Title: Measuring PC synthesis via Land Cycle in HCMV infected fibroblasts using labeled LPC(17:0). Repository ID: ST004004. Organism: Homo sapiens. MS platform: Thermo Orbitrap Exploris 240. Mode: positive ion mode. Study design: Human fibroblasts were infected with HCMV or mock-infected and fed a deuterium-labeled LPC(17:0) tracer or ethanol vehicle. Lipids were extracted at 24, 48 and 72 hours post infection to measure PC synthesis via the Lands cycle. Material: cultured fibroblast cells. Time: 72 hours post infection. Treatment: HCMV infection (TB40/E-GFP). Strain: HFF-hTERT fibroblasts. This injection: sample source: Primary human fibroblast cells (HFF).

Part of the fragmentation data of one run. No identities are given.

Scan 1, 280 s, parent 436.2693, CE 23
399.7292 → 100
298.6718 → 83
265.3125 → 81
207.7582 → 78
69.9958 → 71
209.1736 → 71
249.9780 → 70
165.9137 → 70

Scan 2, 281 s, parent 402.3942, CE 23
402.3976 → 100
283.2627 → 2
366.3543 → 2
117.8390 → 1
231.2079 → 1
124.0898 → 1

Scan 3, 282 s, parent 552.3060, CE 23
509.2637 → 100
552.3137 → 62
164.0083 → 32
184.0733 → 18
389.3055 → 11
411.2861 → 10
185.0764 → 10
120.9661 → 7
317.0123 → 6
318.8964 → 5
88.9771 → 5
483.3208 → 5
378.0815 → 5
348.4123 → 5
144.9628 → 5

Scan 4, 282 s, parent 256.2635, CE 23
256.2632 → 100

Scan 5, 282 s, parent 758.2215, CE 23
299.0616 → 100
503.1075 → 69
429.0884 → 66
102.1277 → 61
415.0364 → 48
281.0509 → 41
355.0700 → 40
359.0286 → 40
673.3165 → 29
239.0952 → 21
221.0844 → 21
225.0436 → 11
758.2219 → 10
149.0449 → 9
295.1043 → 9
167.0555 → 8
202.0886 → 7
341.0181 → 6

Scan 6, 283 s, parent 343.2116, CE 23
120.9052 → 100
139.8571 → 93
334.9326 → 88

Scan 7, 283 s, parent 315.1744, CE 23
59.0291 → 100
56.9922 → 86
121.9298 → 85
201.7927 → 85

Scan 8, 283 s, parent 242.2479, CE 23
242.2475 → 100

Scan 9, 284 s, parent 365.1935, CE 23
365.1932 → 100
309.1305 → 1
103.0866 → 1

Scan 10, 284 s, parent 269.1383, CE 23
269.0992 → 100
269.1907 → 1

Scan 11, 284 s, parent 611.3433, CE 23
356.0706 → 100
313.0193 → 98
355.0702 → 69
369.0803 → 30
357.0693 → 17
239.0950 → 15
416.0386 → 11
299.0616 → 11
221.0842 → 10
285.0242 → 9
240.0955 → 9
295.0093 → 8
491.1981 → 6
418.9978 → 6
222.0843 → 6
565.2350 → 6
267.0138 → 6
184.0732 → 6

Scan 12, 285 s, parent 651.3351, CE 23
651.3342 → 100
577.2619 → 3
595.2722 → 2
184.0734 → 1
549.2667 → 1

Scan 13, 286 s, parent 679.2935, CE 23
679.2925 → 100
623.2307 → 7
184.0730 → 3
365.3555 → 1
401.6770 → 1
164.0181 → 1
196.1572 → 1

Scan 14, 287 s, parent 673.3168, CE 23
673.3165 → 100
599.2437 → 8
371.1080 → 4
555.2531 → 3
481.1810 → 3
184.0732 → 1
617.2529 → 1
257.0374 → 1
499.1885 → 1
508.6566 → 1
655.3041 → 1
210.8586 → 1

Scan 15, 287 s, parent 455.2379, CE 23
455.2377 → 100
62.9817 → 30
342.2066 → 2
73.8782 → 2
68.9821 → 2
262.0309 → 2

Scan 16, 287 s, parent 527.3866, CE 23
184.0733 → 100
527.3865 → 87
104.1069 → 28
509.3739 → 12
484.2530 → 11
164.0085 → 7
312.9818 → 4
330.9941 → 3
342.3067 → 3

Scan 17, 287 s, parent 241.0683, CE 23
241.0683 → 100
160.0435 → 85

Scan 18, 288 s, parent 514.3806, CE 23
184.0733 → 100
514.3804 → 53
104.1070 → 42
497.3759 → 10
496.3697 → 8

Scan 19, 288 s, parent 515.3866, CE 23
515.3862 → 100
184.0732 → 58
104.1069 → 37
497.3759 → 15

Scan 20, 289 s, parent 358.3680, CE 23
358.3679 → 100
358.0665 → 1

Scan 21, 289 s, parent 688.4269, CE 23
369.0822 → 100
425.1437 → 95
313.0195 → 94
433.0834 → 65
431.0873 → 62
361.0260 → 48
432.0871 → 43
184.0734 → 40
481.2099 → 30
387.0577 → 28
219.9460 → 28
275.0177 → 27
91.9654 → 27
124.9012 → 26
179.8880 → 26
222.9985 → 25

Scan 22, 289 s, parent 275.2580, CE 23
77.9901 → 100
64.0156 → 92
82.9984 → 79
183.7948 → 73
222.2330 → 70
251.1512 → 66
134.9340 → 62

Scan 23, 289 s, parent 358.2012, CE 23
358.3679 → 100
358.0677 → 1

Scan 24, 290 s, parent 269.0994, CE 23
269.0993 → 100
269.2262 → 4
269.1903 → 2
269.2472 → 1

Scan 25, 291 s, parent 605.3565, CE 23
537.3680 → 100
104.1069 → 20
478.2957 → 16
456.2492 → 8
376.0193 → 6
330.9897 → 6
522.4089 → 6
267.1139 → 6
409.4664 → 5
246.8288 → 5
463.3759 → 5
423.5013 → 5
537.1079 → 5
243.2205 → 5

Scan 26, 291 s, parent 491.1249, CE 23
491.1255 → 100
260.1519 → 87
449.1142 → 31
448.2525 → 16
245.1283 → 14
450.0850 → 11
447.2477 → 10
219.1128 → 7
218.1049 → 5
65.0626 → 4
205.0980 → 4
257.2506 → 4
55.0376 → 4
64.0792 → 4
121.8771 → 4
262.1599 → 4
311.8407 → 4

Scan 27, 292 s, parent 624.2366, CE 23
184.0732 → 100
578.2528 → 44
563.2048 → 42
504.2186 → 29
295.1034 → 29
469.1843 → 19
557.9813 → 18
111.9089 → 18
98.9750 → 17
410.0507 → 17
185.0779 → 17
549.2218 → 17
142.1146 → 16
310.2708 → 16
231.9187 → 15

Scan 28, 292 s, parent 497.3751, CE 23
497.3763 → 100
438.3029 → 2
184.0736 → 2
86.0963 → 1
104.1070 → 1
185.0770 → 1
417.7576 → 1
120.9665 → 1
300.0130 → 1

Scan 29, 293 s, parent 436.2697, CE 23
60.6384 → 100
186.8357 → 100
171.8601 → 98
196.3438 → 93
188.5945 → 89

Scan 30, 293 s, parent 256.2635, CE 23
256.2634 → 100

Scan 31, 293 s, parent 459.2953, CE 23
93.1139 → 100
253.0652 → 89
417.2378 → 89
365.0306 → 85
384.0696 → 84
330.7010 → 84
355.0658 → 83
119.9842 → 83
328.9635 → 81
64.9669 → 78

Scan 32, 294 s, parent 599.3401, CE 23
104.1070 → 100
599.3396 → 92
184.0733 → 26
553.3329 → 26
493.2823 → 11
468.2436 → 4
411.0348 → 4
447.2179 → 3
409.3987 → 3
220.8652 → 3

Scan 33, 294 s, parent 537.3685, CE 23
480.3005 → 100
104.1069 → 79
105.1102 → 24
479.2990 → 19
497.2648 → 16
184.0737 → 15
283.2286 → 6
167.0365 → 5
230.1051 → 5
106.1112 → 5
153.1985 → 5

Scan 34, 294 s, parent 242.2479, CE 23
242.2478 → 100
109.9110 → 1
186.8671 → 1
199.2272 → 1

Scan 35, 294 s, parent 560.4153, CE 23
102.1275 → 100
184.0732 → 60
195.9653 → 13
350.9841 → 11
98.0025 → 11
111.0063 → 10

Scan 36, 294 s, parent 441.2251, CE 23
441.2245 → 100
193.1380 → 2
53.9528 → 2
145.9662 → 2
303.3120 → 2
246.0595 → 2
86.9568 → 2
66.0852 → 2

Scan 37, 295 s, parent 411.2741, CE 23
250.2729 → 100

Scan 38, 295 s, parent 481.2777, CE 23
481.2767 → 100
313.0176 → 7
295.0073 → 4
267.0135 → 2
340.2934 → 2
66.0563 → 2
285.0241 → 2
249.0022 → 2
81.1082 → 2
214.0945 → 2
262.2888 → 2
80.0494 → 1
155.0017 → 1
462.9596 → 1

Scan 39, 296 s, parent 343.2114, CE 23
283.2631 → 100
195.0365 → 10
99.0564 → 9
174.9727 → 9
166.2004 → 9

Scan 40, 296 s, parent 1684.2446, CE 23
537.3684 → 100
1176.4374 → 99
1587.8403 → 94
1035.9775 → 91
536.3152 → 89
232.6237 → 86
207.8795 → 79
366.7445 → 79
578.4429 → 75
385.6616 → 71

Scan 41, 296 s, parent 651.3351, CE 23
651.3342 → 100
184.0733 → 53
185.0770 → 6
218.1179 → 4
577.2615 → 3
592.3076 → 2
595.2713 → 2

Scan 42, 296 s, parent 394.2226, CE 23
362.2674 → 100
281.2753 → 67
208.1428 → 65
284.3555 → 56
65.0629 → 52

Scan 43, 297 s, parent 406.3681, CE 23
103.0577 → 100
60.9264 → 93

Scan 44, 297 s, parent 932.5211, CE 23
451.0146 → 100
104.1071 → 50
433.0047 → 23
507.0821 → 23
608.0793 → 19
574.0750 → 18
495.2257 → 18
203.0625 → 18
135.0986 → 18
233.2225 → 17
525.0898 → 17
128.8859 → 17
638.0463 → 17
156.1551 → 16
222.2800 → 16
270.0478 → 16
336.9144 → 15
315.3792 → 15

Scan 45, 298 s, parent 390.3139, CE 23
202.0654 → 100
60.8713 → 67
103.8109 → 60
84.3289 → 59
54.1493 → 58
167.5366 → 57
75.5429 → 57
87.7943 → 57
373.0778 → 55
98.8514 → 52
96.6355 → 49

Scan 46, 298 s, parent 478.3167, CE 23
332.3223 → 100
146.9818 → 96
354.7950 → 94
409.9256 → 90
349.0251 → 89
188.9707 → 88
194.2334 → 88
220.0279 → 83
153.1691 → 76

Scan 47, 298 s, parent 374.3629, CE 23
374.3628 → 100
250.7607 → 1

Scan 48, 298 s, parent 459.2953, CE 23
417.2375 → 100
81.0820 → 27
175.7820 → 27
109.9673 → 25
139.8943 → 23
148.8796 → 22
139.8873 → 22
78.8941 → 21

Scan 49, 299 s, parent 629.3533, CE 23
89.0596 → 100
133.0858 → 100
184.0732 → 73
313.0189 → 66
100.0732 → 42
152.9460 → 38
128.8988 → 37
151.9563 → 37
338.1762 → 36
304.0142 → 36
452.2759 → 36
548.1495 → 35
102.1075 → 35
589.6033 → 34

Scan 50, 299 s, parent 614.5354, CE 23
415.2540 → 100
133.0861 → 72
184.0733 → 66
89.0597 → 52
357.0693 → 49
359.0663 → 39
95.0790 → 37
355.9410 → 32
124.9918 → 32
395.2859 → 30
86.1033 → 30

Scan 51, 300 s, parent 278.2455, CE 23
278.2451 → 100
70.9718 → 2
138.8499 → 2
61.8898 → 1

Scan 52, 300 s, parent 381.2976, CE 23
381.2980 → 100
143.1180 → 5
126.0912 → 3
69.0861 → 2
72.1042 → 2
331.7944 → 1
156.1020 → 1
115.1031 → 1
361.3780 → 1
102.0253 → 1
137.1400 → 1
265.9240 → 1
54.9760 → 1

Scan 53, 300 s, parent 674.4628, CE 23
184.0733 → 100
527.2982 → 15
433.1820 → 14
82.0253 → 12
323.1866 → 12
160.1472 → 10
159.8183 → 10
295.2419 → 10
311.1178 → 10
207.7702 → 9

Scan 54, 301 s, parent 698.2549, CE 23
184.0729 → 100
639.3631 → 99
515.3704 → 61
369.1216 → 51
295.1030 → 38
221.0838 → 30
225.0422 → 22
277.9067 → 19
205.7887 → 18
179.9023 → 18
120.0302 → 16

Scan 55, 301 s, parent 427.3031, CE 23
427.3033 → 100
324.3259 → 16
224.0291 → 2
228.2120 → 2
285.9318 → 2
54.9161 → 2
214.1878 → 2

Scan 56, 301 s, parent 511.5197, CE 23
104.1069 → 100
184.0732 → 84
493.3491 → 32
185.0769 → 24
105.1103 → 23
256.2634 → 10
327.2014 → 8
88.9785 → 8
114.9814 → 7
309.6938 → 7

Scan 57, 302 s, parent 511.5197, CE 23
184.0735 → 100
451.2184 → 56
327.2014 → 45
202.0655 → 42
104.1069 → 38
133.0864 → 31
330.9571 → 29
142.1245 → 29
54.8957 → 27
488.1966 → 25

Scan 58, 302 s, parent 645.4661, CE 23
177.1123 → 100
199.1256 → 87
221.1386 → 76
637.4581 → 38
486.5080 → 33
577.3097 → 32
343.8892 → 30
462.4384 → 30
559.3192 → 29
258.8434 → 29
553.3441 → 29
167.1096 → 29
142.8116 → 28
159.9287 → 28
445.7763 → 28
138.8689 → 28
155.8671 → 23

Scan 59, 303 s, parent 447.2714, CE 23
447.2716 → 100
429.1438 → 4
361.0272 → 3
214.0422 → 3
161.9939 → 3
235.7653 → 3
154.9133 → 3

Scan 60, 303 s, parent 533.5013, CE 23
392.3240 → 100
260.1522 → 18
391.3211 → 12
393.3271 → 11
491.0665 → 6
244.1209 → 4
289.3009 → 4
282.3429 → 4
104.1070 → 4
166.1782 → 3

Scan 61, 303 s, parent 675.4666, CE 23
184.0733 → 100
392.2421 → 6
84.9615 → 5
299.2221 → 5
85.0587 → 5
90.0429 → 5
324.9099 → 5
89.8636 → 5
173.0881 → 4

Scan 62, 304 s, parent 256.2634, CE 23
256.2632 → 100

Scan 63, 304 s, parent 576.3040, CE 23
576.3033 → 100
167.9796 → 3
184.0730 → 3
515.2498 → 3
102.1278 → 2
103.9566 → 2
349.3188 → 1
427.7510 → 1
512.9778 → 1

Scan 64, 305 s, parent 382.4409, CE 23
382.4407 → 100
88.9781 → 3
334.8169 → 2
246.9355 → 2
77.9787 → 2
120.8763 → 2

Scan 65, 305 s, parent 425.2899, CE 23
133.9811 → 100
172.7883 → 95

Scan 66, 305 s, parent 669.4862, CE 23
184.0732 → 100
669.4866 → 45

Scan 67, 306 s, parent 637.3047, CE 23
581.2421 → 100
637.3046 → 80
184.0733 → 26
525.1796 → 12
185.0768 → 5
552.3011 → 3

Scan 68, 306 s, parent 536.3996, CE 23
536.4033 → 100
104.1070 → 20
184.0730 → 13
478.2949 → 7
299.0620 → 5
415.0379 → 4
518.3585 → 3
477.2914 → 3
302.1553 → 2

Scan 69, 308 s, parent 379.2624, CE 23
379.2621 → 100
172.7914 → 1
90.1188 → 1
202.2496 → 1

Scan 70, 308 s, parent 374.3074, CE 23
326.3414 → 100

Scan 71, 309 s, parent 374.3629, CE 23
374.3627 → 100
326.3414 → 1

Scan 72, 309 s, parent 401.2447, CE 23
401.2446 → 100
145.0473 → 2
239.2374 → 1
57.0699 → 1
327.2491 → 1
117.9392 → 1
88.0974 → 1
214.9503 → 1
250.2837 → 1

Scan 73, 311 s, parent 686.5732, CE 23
413.3069 → 100
651.5388 → 63
431.0868 → 47
429.0880 → 21
357.0674 → 20
430.0910 → 19
551.5042 → 18
313.2746 → 17
355.0705 → 16
361.0258 → 14
359.0286 → 11
184.0736 → 11
356.0702 → 10
432.0877 → 10
360.0291 → 7
239.0947 → 6
102.1280 → 5
177.1111 → 4

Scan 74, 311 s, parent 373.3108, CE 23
357.0670 → 100
373.3108 → 72
175.0396 → 59
332.1719 → 54
68.0257 → 53
365.9729 → 50
150.9658 → 48
51.9597 → 47
